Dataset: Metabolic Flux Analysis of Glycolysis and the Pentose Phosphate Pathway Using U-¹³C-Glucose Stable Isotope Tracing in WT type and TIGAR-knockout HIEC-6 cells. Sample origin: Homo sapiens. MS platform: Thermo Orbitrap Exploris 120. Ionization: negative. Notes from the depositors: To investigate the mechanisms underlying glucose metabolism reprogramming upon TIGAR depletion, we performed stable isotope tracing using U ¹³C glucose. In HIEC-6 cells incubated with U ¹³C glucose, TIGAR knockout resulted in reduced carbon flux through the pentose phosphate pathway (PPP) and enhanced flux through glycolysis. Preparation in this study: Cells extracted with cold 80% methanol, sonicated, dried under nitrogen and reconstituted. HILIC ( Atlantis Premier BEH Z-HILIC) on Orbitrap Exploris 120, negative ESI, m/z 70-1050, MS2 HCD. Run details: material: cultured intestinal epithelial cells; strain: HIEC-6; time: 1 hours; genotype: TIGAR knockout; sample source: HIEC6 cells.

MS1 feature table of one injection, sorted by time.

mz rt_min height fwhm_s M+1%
357.035 5.33 1.9e5 2 -
210.934 5.33 1.9e5 3 -
564.013 5.33 1.8e5 1 -
195.033 5.33 1.8e5 2 -
248.978 5.33 1.8e5 3 -
203.087 5.33 1.8e6 3 -
371.998 5.33 1.6e6 2 -
191.020 5.33 1.6e6 3 11
132.030 5.33 1.3e6 1 -
540.036 5.33 6.3e5 2 -
147.043 5.33 5.6e5 2 15
263.982 5.33 4.8e5 3 -
353.037 5.33 4.1e5 2 -
337.051 5.33 3.8e5 3 -
552.990 5.33 3.4e5 2 -
373.008 5.33 3.0e5 2 -
530.086 5.33 2.9e5 2 -
744.007 5.33 2.8e5 2 -
331.008 5.33 2.5e5 2 -
374.005 5.33 2.5e5 3 -
200.056 5.33 2.3e5 2 -
765.988 5.33 2.2e5 2 -
565.022 5.33 1.8e5 3 -
218.067 5.33 1.4e6 2 12
163.966 5.33 6.5e5 3 -
563.015 5.33 5.6e5 3 30
375.019 5.33 2.9e5 3 -
83.931 5.33 2.9e5 2 -
85.029 5.33 2.8e5 2 -
113.926 5.33 2.4e5 3 -
745.005 5.33 2.3e5 2 74
112.012 5.33 2.3e5 3 -
85.939 5.33 2.2e5 3 -
221.077 5.33 2.0e5 2 -
109.934 5.33 1.8e5 3 -
442.073 5.33 1.8e5 2 -
111.009 5.34 9.2e5 3 -
173.009 5.34 7.4e5 1 -
132.923 5.34 3.9e5 3 -
307.115 5.34 3.2e5 2 -
150.058 5.34 1.8e5 3 -
317.992 5.34 5.2e5 2 -
180.842 5.34 2.4e5 4 -
327.029 5.34 2.4e5 3 -
98.949 5.34 2.3e5 15 -
527.017 5.34 2.1e5 2 -
114.020 5.34 2.0e5 2 -
88.040 5.35 1.9e6 2 7
301.065 5.35 1.1e6 2 11
115.004 5.35 6.3e5 2 -
218.942 5.35 3.9e5 6 -
231.956 5.35 2.9e5 2 -
120.032 5.35 2.2e5 24 -
253.987 5.35 2.2e5 4 -
310.071 5.35 2.2e5 3 -
71.014 5.35 2.1e5 4 -
139.981 5.35 1.6e6 1 -
125.965 5.35 8.4e5 2 -
143.976 5.35 6.5e5 2 -
336.001 5.35 4.8e5 2 -
132.900 5.35 3.9e5 6 -
335.003 5.35 3.6e5 2 -
357.983 5.35 3.6e5 2 -
323.047 5.35 3.0e5 2 -
356.985 5.35 3.0e5 2 -
345.029 5.35 2.6e5 2 -
88.040 5.36 1.6e6 3 8
168.989 5.36 4.8e5 6 -
287.050 5.36 2.9e5 2 -
248.969 5.36 1.9e6 3 7
115.921 5.36 1.8e6 2 -
426.162 5.36 4.6e5 3 19
250.031 5.36 3.5e5 3 -
247.971 5.37 1.1e6 4 8
192.911 5.37 9.4e5 2 -
135.895 5.37 7.6e5 4 -
114.934 5.37 6.2e5 1 -
304.979 5.37 4.7e5 12 -
214.859 5.37 3.9e5 5 -
238.913 5.38 3.8e5 4 -
203.023 5.38 3.0e5 4 -
316.890 5.38 4.7e5 3 27
118.927 5.38 4.2e5 3 -
225.099 5.38 2.6e5 3 -
177.903 5.38 3.3e5 3 -
192.911 5.39 1.1e6 5 -
176.895 5.39 9.2e5 4 -
231.062 5.39 4.4e5 2 10
323.029 5.39 1.8e5 3 -
117.929 5.39 1.6e6 1 -
99.926 5.39 4.3e5 2 -
261.073 5.39 2.4e5 2 -
117.929 5.41 1.6e6 2 -
114.934 5.41 7.3e5 5 -
191.984 5.41 6.3e5 2 -
99.926 5.41 3.9e5 2 -
196.910 5.42 2.9e5 12 -
118.927 5.42 4.0e5 6 -
168.989 5.43 4.5e5 2 -
257.078 5.43 2.2e5 2 16
176.895 5.44 7.5e5 1 -
481.983 5.44 2.5e5 9 -
137.892 5.44 2.6e5 10 11
334.126 5.44 1.9e5 4 18
305.023 5.45 1.9e5 10 -
188.056 5.46 4.4e5 1 -
238.969 5.46 2.2e5 18 13
323.146 5.46 1.8e5 10 -
192.911 5.47 9.3e5 2 -
168.989 5.47 4.4e5 2 -
270.003 5.47 2.6e5 19 -
114.934 5.47 7.2e5 7 -
128.035 5.47 3.0e5 6 -
99.926 5.47 3.5e5 2 -
317.977 5.47 2.2e5 11 -
211.929 5.48 2.9e5 9 -
399.980 5.48 2.0e5 9 -
192.911 5.49 9.7e5 2 -
176.895 5.49 7.4e5 2 -
132.900 5.49 3.7e5 3 -
116.972 5.49 3.7e5 5 -
160.062 5.49 3.5e5 2 7
236.971 5.50 1.5e6 19 -
130.051 5.50 3.6e5 2 -
88.040 5.50 3.6e5 2 -
99.926 5.50 3.6e5 4 -
273.966 5.50 3.6e5 2 -
114.020 5.50 3.5e5 2 -
218.958 5.50 2.6e5 17 -
190.986 5.51 2.9e5 17 8
117.019 5.51 1.6e6 1 -
191.984 5.51 7.2e5 9 -
117.929 5.52 1.5e6 3 9
216.945 5.52 4.3e5 1 -
78.959 5.52 2.5e5 11 -
192.911 5.52 9.5e5 1 -
99.009 5.52 4.6e5 2 -
174.016 5.53 2.7e5 2 -
117.929 5.53 1.5e6 2 -
216.945 5.53 1.1e6 2 5
118.927 5.53 4.3e5 7 -
78.959 5.54 6.2e5 2 -
199.851 5.55 3.5e5 1 -
480.184 5.55 7.1e5 3 22
137.892 5.55 3.1e5 6 -
710.061 5.56 2.6e5 3 21
732.042 5.56 2.4e5 3 15
193.903 5.56 1.9e6 1 -
172.001 5.56 1.2e6 1 -
178.884 5.56 9.3e5 1 -
199.851 5.56 6.6e5 2 -
662.992 5.56 5.1e5 2 41
634.076 5.56 3.5e5 2 -
273.942 5.56 3.2e5 2 -
563.069 5.56 2.7e5 2 21
634.034 5.56 2.1e5 2 -
349.903 5.57 1.9e6 2 17
214.859 5.57 1.3e6 2 -
269.932 5.57 1.2e6 2 -
302.533 5.57 9.7e5 2 6
705.999 5.57 9.2e5 1 26
611.091 5.57 9.1e5 2 -
268.916 5.57 8.1e5 1 -
222.902 5.57 7.6e5 1 -
345.009 5.57 7.2e5 1 -
197.903 5.57 6.9e5 2 -
270.923 5.57 6.6e5 2 -
253.915 5.57 5.5e5 2 -
235.905 5.57 5.2e5 2 -
111.020 5.57 4.5e5 2 -
181.900 5.57 4.3e5 1 -
114.949 5.57 4.1e5 4 -
661.994 5.57 4.0e5 2 -
358.948 5.57 4.0e5 1 -
494.047 5.57 3.3e5 2 14
289.937 5.57 3.1e5 1 -
164.905 5.57 3.1e5 2 -
617.111 5.57 2.9e5 2 -
743.997 5.57 2.3e5 3 -
178.905 5.57 2.0e5 2 -
85.004 5.57 1.8e5 9 -
78.959 5.57 1.9e6 2 -
172.001 5.57 1.4e6 2 -
202.079 5.57 1.0e6 2 -
203.087 5.57 8.7e5 2 -
197.895 5.57 7.5e5 2 13
218.852 5.57 7.5e5 2 -
650.038 5.57 5.1e5 2 21
201.071 5.57 4.6e5 2 -
168.989 5.57 4.5e5 9 -
159.939 5.57 4.2e5 4 -
634.534 5.57 3.8e5 2 21
99.926 5.57 3.8e5 3 -
194.900 5.57 3.7e5 2 -
101.024 5.57 3.4e5 2 -
259.022 5.57 2.7e5 2 -
200.950 5.57 2.7e5 2 -
644.030 5.57 2.4e5 2 -
823.047 5.57 2.4e5 2 35
198.893 5.57 2.0e5 2 -
